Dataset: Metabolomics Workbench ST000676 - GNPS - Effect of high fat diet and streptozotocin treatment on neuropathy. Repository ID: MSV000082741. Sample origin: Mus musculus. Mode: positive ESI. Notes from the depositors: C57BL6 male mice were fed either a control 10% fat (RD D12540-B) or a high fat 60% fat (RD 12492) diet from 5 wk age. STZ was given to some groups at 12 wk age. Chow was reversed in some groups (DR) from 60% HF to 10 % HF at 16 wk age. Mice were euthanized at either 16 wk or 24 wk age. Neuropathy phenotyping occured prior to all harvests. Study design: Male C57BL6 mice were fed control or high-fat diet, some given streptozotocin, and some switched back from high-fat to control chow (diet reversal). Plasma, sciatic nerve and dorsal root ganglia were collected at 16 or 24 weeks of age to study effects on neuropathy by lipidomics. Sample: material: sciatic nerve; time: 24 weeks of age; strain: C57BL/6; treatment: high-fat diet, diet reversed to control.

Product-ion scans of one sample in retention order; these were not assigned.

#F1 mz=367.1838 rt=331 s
mz:350.354 ab:20
mz:349.364 ab:20
mz:348.379 ab:27
mz:326.339 ab:95
mz:322.324 ab:36
mz:322.303 ab:83
mz:308.316 ab:25
mz:301.144 ab:76
mz:299.298 ab:19
mz:282.315 ab:55
mz:280.098 ab:49
mz:222.125 ab:22
mz:185.138 ab:25
mz:159.116 ab:30
mz:133.096 ab:21
mz:89.116 ab:365
mz:88.113 ab:1000
mz:88.077 ab:45

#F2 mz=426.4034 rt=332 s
mz:426.408 ab:1000
mz:409.404 ab:176
mz:408.430 ab:52
mz:408.408 ab:35
mz:408.381 ab:18
mz:373.371 ab:27
mz:368.395 ab:24
mz:368.377 ab:27
mz:368.356 ab:133
mz:367.343 ab:40
mz:333.166 ab:17
mz:326.341 ab:21
mz:298.309 ab:16
mz:296.329 ab:28
mz:282.316 ab:111
mz:282.295 ab:23
mz:254.250 ab:18
mz:59.063 ab:273

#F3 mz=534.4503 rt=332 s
mz:534.452 ab:1000
mz:517.356 ab:134
mz:517.332 ab:42
mz:517.317 ab:42
mz:516.531 ab:28
mz:476.451 ab:268
mz:476.439 ab:40
mz:476.420 ab:80
mz:474.304 ab:80
mz:457.285 ab:13
mz:397.061 ab:24
mz:363.164 ab:140
mz:307.120 ab:54
mz:256.273 ab:39
mz:143.111 ab:15
mz:133.060 ab:14
mz:88.112 ab:481
mz:59.063 ab:49

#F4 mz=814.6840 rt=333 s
mz:814.694 ab:76
mz:797.531 ab:100
mz:756.544 ab:77
mz:629.566 ab:10
mz:629.536 ab:35
mz:628.539 ab:16
mz:625.520 ab:1000
mz:368.353 ab:101
mz:361.271 ab:11
mz:339.292 ab:57
mz:326.344 ab:16
mz:325.246 ab:10
mz:184.076 ab:24

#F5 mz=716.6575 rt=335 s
mz:716.653 ab:534
mz:575.513 ab:10
mz:573.482 ab:48
mz:391.287 ab:18
mz:326.378 ab:1000
mz:184.072 ab:25

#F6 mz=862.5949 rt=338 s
mz:845.557 ab:63
mz:804.554 ab:1000
mz:677.548 ab:386
mz:675.530 ab:11
mz:602.522 ab:26
mz:585.524 ab:137
mz:184.071 ab:78

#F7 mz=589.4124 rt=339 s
mz:589.414 ab:1000
mz:587.521 ab:8
mz:533.347 ab:303
mz:59.063 ab:104

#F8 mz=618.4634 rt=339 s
mz:618.465 ab:1000
mz:616.499 ab:7
mz:562.405 ab:141
mz:88.113 ab:235

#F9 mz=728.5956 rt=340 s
mz:711.488 ab:116
mz:710.622 ab:52
mz:710.588 ab:233
mz:599.503 ab:1000
mz:548.539 ab:85
mz:530.529 ab:16
mz:450.360 ab:17
mz:449.359 ab:26
mz:407.255 ab:31
mz:391.286 ab:16
mz:343.268 ab:23
mz:338.378 ab:58
mz:313.275 ab:83
mz:282.277 ab:21
mz:269.223 ab:23
mz:264.268 ab:97
mz:185.076 ab:22
mz:184.072 ab:112

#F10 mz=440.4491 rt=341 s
mz:440.450 ab:320
mz:423.422 ab:65
mz:423.244 ab:11
mz:422.402 ab:73
mz:408.436 ab:36
mz:408.416 ab:27
mz:382.402 ab:66
mz:381.394 ab:16
mz:354.374 ab:25
mz:352.364 ab:28
mz:311.105 ab:19
mz:296.329 ab:1000
mz:292.301 ab:17
mz:282.324 ab:21
mz:125.095 ab:70
mz:115.074 ab:23
mz:59.063 ab:19
mz:58.067 ab:21

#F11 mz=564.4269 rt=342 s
mz:564.432 ab:1000
mz:562.822 ab:40
mz:547.519 ab:49
mz:547.401 ab:658
mz:417.312 ab:35
mz:379.225 ab:113
mz:361.212 ab:32
mz:361.200 ab:39
mz:326.342 ab:23
mz:298.349 ab:152
mz:289.183 ab:232
mz:286.340 ab:50
mz:286.311 ab:29
mz:211.024 ab:34
mz:193.019 ab:192
mz:120.996 ab:162
mz:102.986 ab:48
mz:71.092 ab:36

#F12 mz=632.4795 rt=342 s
mz:632.484 ab:323
mz:615.508 ab:15
mz:615.475 ab:37
mz:597.468 ab:14
mz:597.251 ab:14
mz:355.876 ab:11
mz:354.408 ab:1000
mz:354.372 ab:87
mz:354.354 ab:18
mz:312.353 ab:14
mz:299.347 ab:58
mz:298.344 ab:76
mz:184.070 ab:13
mz:149.025 ab:12
mz:102.137 ab:17
mz:102.127 ab:80

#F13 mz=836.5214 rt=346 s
mz:738.611 ab:18
mz:695.501 ab:229
mz:651.533 ab:1000
mz:385.271 ab:12
mz:341.305 ab:14

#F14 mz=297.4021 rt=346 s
mz:280.164 ab:308
mz:279.216 ab:23
mz:255.167 ab:30
mz:255.137 ab:22
mz:206.090 ab:224
mz:205.086 ab:69
mz:150.026 ab:946
mz:149.023 ab:1000
mz:122.030 ab:17
mz:121.037 ab:13
mz:121.024 ab:28
mz:94.036 ab:15
mz:58.074 ab:24
mz:57.072 ab:22

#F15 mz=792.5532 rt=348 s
mz:792.553 ab:1000
mz:775.529 ab:60
mz:757.539 ab:10
mz:739.522 ab:12
mz:734.563 ab:8
mz:649.518 ab:392
mz:607.550 ab:50
mz:606.540 ab:16
mz:605.545 ab:33
mz:604.531 ab:6
mz:447.293 ab:6
mz:339.291 ab:23
mz:184.073 ab:140

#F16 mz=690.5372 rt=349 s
mz:690.543 ab:1000
mz:688.356 ab:15
mz:673.483 ab:13
mz:575.506 ab:197
mz:549.477 ab:20
mz:300.353 ab:66
mz:299.350 ab:181
mz:298.346 ab:119
mz:184.072 ab:227
mz:124.998 ab:8

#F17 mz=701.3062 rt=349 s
mz:603.548 ab:26
mz:575.505 ab:1000
mz:539.546 ab:11
mz:539.530 ab:27
mz:445.264 ab:14
mz:313.272 ab:15
mz:298.353 ab:26
mz:245.219 ab:10
mz:184.073 ab:122
mz:183.039 ab:24

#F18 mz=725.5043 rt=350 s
mz:723.236 ab:18
mz:666.481 ab:1000
mz:599.505 ab:131
mz:542.490 ab:567
mz:313.274 ab:24

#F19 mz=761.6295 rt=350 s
mz:703.574 ab:1000
mz:577.516 ab:13
mz:576.505 ab:21
mz:184.073 ab:243

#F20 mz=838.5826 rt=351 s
mz:780.550 ab:61
mz:697.517 ab:74
mz:653.545 ab:1000
mz:652.536 ab:108
mz:651.530 ab:73

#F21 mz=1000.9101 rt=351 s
mz:1000.911 ab:129
mz:703.573 ab:1000
mz:299.348 ab:31
mz:298.346 ab:40
mz:184.073 ab:115

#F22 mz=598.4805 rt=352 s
mz:581.488 ab:68
mz:581.466 ab:103
mz:581.447 ab:34
mz:563.542 ab:67
mz:563.518 ab:135
mz:563.488 ab:67
mz:542.369 ab:99
mz:507.445 ab:64
mz:360.262 ab:1000
mz:360.243 ab:306
mz:342.254 ab:574
mz:314.259 ab:138
mz:314.243 ab:75
mz:298.354 ab:171
mz:297.240 ab:49
mz:239.233 ab:88
mz:122.029 ab:149
mz:76.022 ab:204

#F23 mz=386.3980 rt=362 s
mz:386.400 ab:1000
mz:369.351 ab:341
mz:368.389 ab:447
mz:338.379 ab:11
mz:300.328 ab:197
mz:296.332 ab:10
mz:293.183 ab:11
mz:284.332 ab:222
mz:282.315 ab:126
mz:259.246 ab:9
mz:215.178 ab:8
mz:201.175 ab:9
mz:175.149 ab:12
mz:161.133 ab:19
mz:149.133 ab:8
mz:147.115 ab:19
mz:135.118 ab:12
mz:58.067 ab:11

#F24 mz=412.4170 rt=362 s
mz:412.422 ab:1000
mz:395.397 ab:131
mz:394.421 ab:6
mz:394.403 ab:16
mz:370.372 ab:6
mz:341.353 ab:16
mz:338.366 ab:6
mz:338.341 ab:18
mz:324.325 ab:112
mz:310.350 ab:17
mz:112.112 ab:5
mz:85.104 ab:7
mz:62.063 ab:17
mz:57.070 ab:8

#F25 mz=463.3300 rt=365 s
mz:463.330 ab:1000
mz:446.118 ab:12
mz:445.323 ab:8
mz:430.108 ab:13
mz:430.080 ab:24
mz:418.424 ab:9
mz:404.386 ab:66
mz:351.209 ab:184
mz:350.201 ab:91
mz:342.012 ab:28
mz:341.015 ab:14
mz:294.134 ab:9
mz:252.092 ab:13
mz:251.081 ab:181
mz:239.080 ab:32
mz:223.090 ab:10
mz:165.092 ab:13
mz:148.064 ab:11

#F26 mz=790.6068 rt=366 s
mz:732.554 ab:1000
mz:649.518 ab:32
mz:605.542 ab:375
mz:604.536 ab:77
mz:603.532 ab:48
mz:369.353 ab:21
mz:184.073 ab:137

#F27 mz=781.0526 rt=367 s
mz:781.051 ab:927
mz:770.486 ab:226
mz:769.477 ab:190
mz:755.538 ab:783
mz:754.537 ab:1000
mz:733.560 ab:913
mz:732.555 ab:984
mz:696.469 ab:124
mz:695.466 ab:148
mz:646.483 ab:108
mz:645.485 ab:157
mz:623.515 ab:80
mz:592.534 ab:80
mz:591.543 ab:157
mz:591.514 ab:87
mz:571.464 ab:88
mz:549.488 ab:68
mz:184.073 ab:588

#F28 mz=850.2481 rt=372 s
mz:850.249 ab:1000
mz:832.579 ab:132
mz:815.209 ab:96
mz:792.609 ab:71
mz:792.557 ab:254
mz:732.594 ab:55
mz:732.546 ab:108
mz:665.596 ab:58
mz:665.547 ab:522
mz:651.536 ab:218
mz:623.506 ab:298
mz:445.117 ab:186
mz:429.093 ab:119
mz:371.105 ab:245
mz:355.069 ab:353
mz:341.018 ab:111
mz:281.050 ab:117
mz:184.075 ab:85

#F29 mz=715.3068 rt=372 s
mz:698.479 ab:308
mz:603.532 ab:72
mz:600.504 ab:846
mz:589.547 ab:71
mz:574.508 ab:618
mz:574.477 ab:1000
mz:573.470 ab:279
mz:339.278 ab:121
mz:288.239 ab:173
mz:184.080 ab:59

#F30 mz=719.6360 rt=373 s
mz:717.308 ab:16
mz:701.581 ab:77
mz:578.522 ab:30
mz:186.077 ab:153
mz:185.076 ab:355
mz:184.073 ab:1000
mz:125.000 ab:31
mz:86.098 ab:12

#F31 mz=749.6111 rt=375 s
mz:749.607 ab:1000
mz:747.222 ab:6
mz:740.560 ab:11
mz:739.565 ab:23
mz:731.531 ab:25
mz:718.600 ab:8
mz:680.503 ab:12
mz:608.518 ab:44
mz:564.547 ab:154
mz:389.267 ab:33
mz:388.285 ab:11
mz:388.261 ab:30
mz:362.273 ab:55
mz:361.275 ab:40
mz:340.295 ab:7
mz:186.074 ab:10
mz:185.073 ab:36
mz:184.074 ab:225

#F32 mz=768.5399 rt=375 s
mz:768.544 ab:1000
mz:761.563 ab:7
mz:760.578 ab:14
mz:759.601 ab:8
mz:759.547 ab:12
mz:754.542 ab:10
mz:754.507 ab:10
mz:751.563 ab:26
mz:750.584 ab:24
mz:732.567 ab:11
mz:627.516 ab:598
mz:626.514 ab:177
mz:625.510 ab:188
mz:624.500 ab:22
mz:599.512 ab:17
mz:579.531 ab:343
mz:327.289 ab:7
mz:184.074 ab:39

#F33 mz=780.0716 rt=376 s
mz:760.571 ab:260
mz:759.577 ab:455
mz:758.570 ab:266
mz:721.559 ab:119
mz:721.479 ab:1000
mz:625.505 ab:51
mz:624.507 ab:86
mz:597.485 ab:790
mz:575.512 ab:153
mz:184.073 ab:271
mz:146.981 ab:77

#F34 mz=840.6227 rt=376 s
mz:782.569 ab:265
mz:760.628 ab:16
mz:699.533 ab:1000
mz:655.565 ab:134
mz:581.546 ab:17
mz:563.538 ab:18
mz:184.072 ab:29

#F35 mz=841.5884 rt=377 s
mz:783.573 ab:178
mz:782.574 ab:16
mz:758.568 ab:10
mz:700.538 ab:1000
mz:699.534 ab:93
mz:656.568 ab:118
mz:655.563 ab:12
mz:564.543 ab:10
mz:184.074 ab:19

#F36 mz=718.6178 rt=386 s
mz:716.284 ab:44
mz:700.586 ab:15
mz:603.534 ab:83
mz:577.510 ab:325
mz:576.507 ab:54
mz:575.501 ab:38
mz:185.076 ab:58
mz:184.073 ab:1000
mz:125.000 ab:31
mz:86.098 ab:15

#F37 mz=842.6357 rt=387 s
mz:842.628 ab:310
mz:784.584 ab:1000
mz:701.545 ab:52
mz:657.573 ab:146
mz:656.572 ab:25
mz:655.565 ab:15
mz:184.073 ab:114

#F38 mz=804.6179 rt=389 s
mz:761.458 ab:15
mz:746.572 ab:1000
mz:745.483 ab:42
mz:649.524 ab:14
mz:621.487 ab:40
mz:619.560 ab:26
mz:605.551 ab:864
mz:339.284 ab:11
mz:184.073 ab:200

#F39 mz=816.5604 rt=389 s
mz:816.568 ab:1000
mz:813.960 ab:10
mz:758.572 ab:78
mz:675.536 ab:794
mz:631.567 ab:722
mz:389.308 ab:10
mz:184.073 ab:59

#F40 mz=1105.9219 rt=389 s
mz:1105.920 ab:788
mz:808.584 ab:37
mz:766.538 ab:1000
mz:675.535 ab:15
mz:625.516 ab:684
mz:623.531 ab:10
mz:340.389 ab:40
mz:339.293 ab:24

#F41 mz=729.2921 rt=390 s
mz:711.609 ab:56
mz:711.577 ab:45
mz:603.565 ab:44
mz:603.535 ab:251
mz:588.523 ab:44
mz:588.499 ab:44
mz:567.556 ab:1000
mz:566.550 ab:517
mz:549.545 ab:615
mz:549.476 ab:77
mz:548.538 ab:291
mz:390.286 ab:48
mz:300.291 ab:52
mz:284.292 ab:85
mz:283.278 ab:66
mz:265.273 ab:90
mz:264.273 ab:63
mz:184.072 ab:445

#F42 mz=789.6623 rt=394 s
mz:731.606 ab:268
mz:726.587 ab:12
mz:649.523 ab:12
mz:648.528 ab:11
mz:605.549 ab:267
mz:604.536 ab:1000
mz:603.534 ab:99
mz:339.289 ab:15
mz:184.073 ab:81

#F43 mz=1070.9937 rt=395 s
mz:1070.981 ab:195
mz:734.563 ab:12
mz:731.603 ab:1000
mz:713.587 ab:11
mz:340.420 ab:22
mz:184.073 ab:107

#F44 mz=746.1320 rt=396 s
mz:735.575 ab:265
mz:734.569 ab:229
mz:728.591 ab:509
mz:727.591 ab:1000
mz:567.500 ab:118
mz:566.543 ab:130
mz:565.538 ab:378
mz:564.535 ab:69
mz:549.489 ab:315
mz:548.532 ab:117
mz:547.529 ab:317
mz:546.524 ab:77
mz:535.526 ab:67
mz:313.274 ab:217
mz:311.258 ab:136
mz:265.271 ab:152
mz:264.269 ab:185
mz:184.072 ab:445

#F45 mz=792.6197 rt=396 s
mz:790.056 ab:13
mz:734.571 ab:1000
mz:651.535 ab:438
mz:607.558 ab:403
mz:606.551 ab:95
mz:605.552 ab:59
mz:526.333 ab:13
mz:365.307 ab:29
mz:184.073 ab:422

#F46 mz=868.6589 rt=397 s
mz:851.587 ab:35
mz:810.603 ab:1000
mz:808.037 ab:11
mz:683.597 ab:854
mz:683.186 ab:10
mz:682.584 ab:77
mz:681.594 ab:15
mz:681.567 ab:21
mz:591.574 ab:56
mz:352.287 ab:17
mz:184.072 ab:106

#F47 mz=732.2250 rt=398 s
mz:730.269 ab:16
mz:714.596 ab:29
mz:591.526 ab:133
mz:590.522 ab:42
mz:589.523 ab:13
mz:185.076 ab:115
mz:184.073 ab:1000
mz:125.000 ab:22

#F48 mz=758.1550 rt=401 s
mz:756.569 ab:16
mz:739.618 ab:21
mz:185.076 ab:59
mz:184.073 ab:1000
mz:125.001 ab:25
mz:86.097 ab:15

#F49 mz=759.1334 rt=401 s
mz:757.537 ab:37
mz:756.570 ab:27
mz:741.616 ab:20
mz:735.604 ab:17
mz:735.560 ab:19
mz:734.624 ab:23
mz:734.577 ab:46
mz:734.548 ab:23
mz:727.552 ab:23
mz:723.503 ab:17
mz:697.517 ab:20
mz:605.578 ab:18
mz:605.537 ab:34
mz:186.078 ab:29
mz:185.074 ab:133
mz:184.073 ab:1000
mz:125.001 ab:33
mz:86.094 ab:24

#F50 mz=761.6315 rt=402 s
mz:759.157 ab:251
mz:578.522 ab:35
mz:505.347 ab:26
mz:497.343 ab:55
mz:496.339 ab:40
mz:185.074 ab:416
mz:184.961 ab:61
mz:184.856 ab:75
mz:184.072 ab:1000
mz:166.062 ab:22
mz:124.999 ab:110
mz:86.097 ab:48

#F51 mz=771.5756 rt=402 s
mz:761.584 ab:54
mz:760.581 ab:696
mz:753.606 ab:1000
mz:752.609 ab:20
mz:723.493 ab:80
mz:630.544 ab:80
mz:609.568 ab:29
mz:599.498 ab:61
mz:591.556 ab:280
mz:590.552 ab:50
mz:575.565 ab:33
mz:573.547 ab:270
mz:572.538 ab:56
mz:561.542 ab:48
mz:504.347 ab:17
mz:263.256 ab:61
mz:262.252 ab:84
mz:184.072 ab:200

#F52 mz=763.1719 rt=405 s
mz:761.156 ab:17
mz:760.157 ab:20
mz:187.080 ab:13
mz:186.077 ab:180
mz:185.076 ab:336
mz:184.073 ab:1000
mz:124.999 ab:41
mz:86.097 ab:17

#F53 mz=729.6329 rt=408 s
mz:711.596 ab:1000
mz:588.532 ab:33
mz:567.555 ab:65
mz:549.544 ab:429
mz:548.540 ab:85
mz:533.550 ab:24
mz:531.534 ab:127
mz:530.530 ab:26
mz:519.535 ab:21
mz:390.267 ab:21
mz:389.266 ab:18
mz:341.295 ab:38
mz:340.291 ab:42
mz:339.286 ab:27
mz:283.282 ab:16
mz:282.279 ab:25
mz:265.272 ab:159
mz:264.268 ab:214

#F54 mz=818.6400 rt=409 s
mz:760.586 ab:1000
mz:677.546 ab:129
mz:633.576 ab:22
mz:184.072 ab:138

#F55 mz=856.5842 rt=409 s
mz:856.589 ab:1000
mz:838.722 ab:25
mz:798.605 ab:17
mz:798.584 ab:19
mz:797.549 ab:29
mz:797.513 ab:136
mz:786.598 ab:16
mz:769.560 ab:35
mz:760.589 ab:11
mz:694.686 ab:11
mz:676.674 ab:13
mz:676.647 ab:18
mz:673.517 ab:117
mz:671.595 ab:387
mz:658.635 ab:17
mz:628.540 ab:14
mz:628.522 ab:17
mz:184.074 ab:19

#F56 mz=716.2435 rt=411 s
mz:699.492 ab:73
mz:609.269 ab:68
mz:609.250 ab:23
mz:601.517 ab:397
mz:577.544 ab:66
mz:577.514 ab:66
mz:575.511 ab:1000
mz:575.479 ab:121
mz:356.963 ab:17
mz:326.286 ab:50
mz:313.269 ab:32
mz:184.076 ab:209
mz:155.102 ab:34

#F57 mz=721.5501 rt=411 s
mz:721.548 ab:860
mz:606.551 ab:50
mz:580.529 ab:1000
mz:579.526 ab:234
mz:578.524 ab:243
mz:577.517 ab:39
mz:184.075 ab:11

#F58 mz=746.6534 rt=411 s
mz:605.541 ab:1000
mz:604.539 ab:142
mz:603.533 ab:89
mz:584.562 ab:62
mz:577.519 ab:10
mz:566.549 ab:50
mz:266.255 ab:11
mz:185.076 ab:37
mz:184.073 ab:218

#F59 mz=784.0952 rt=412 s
mz:782.563 ab:88
mz:782.075 ab:81
mz:760.581 ab:29
mz:726.553 ab:28
mz:725.489 ab:64
mz:724.503 ab:71
mz:724.472 ab:49
mz:600.529 ab:35
mz:600.506 ab:25
mz:579.535 ab:63
mz:578.516 ab:38
mz:185.075 ab:54
mz:184.072 ab:1000
mz:146.981 ab:45

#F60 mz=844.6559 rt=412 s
mz:786.600 ab:1000
mz:761.594 ab:22
mz:703.565 ab:150
mz:659.594 ab:45
mz:184.073 ab:108
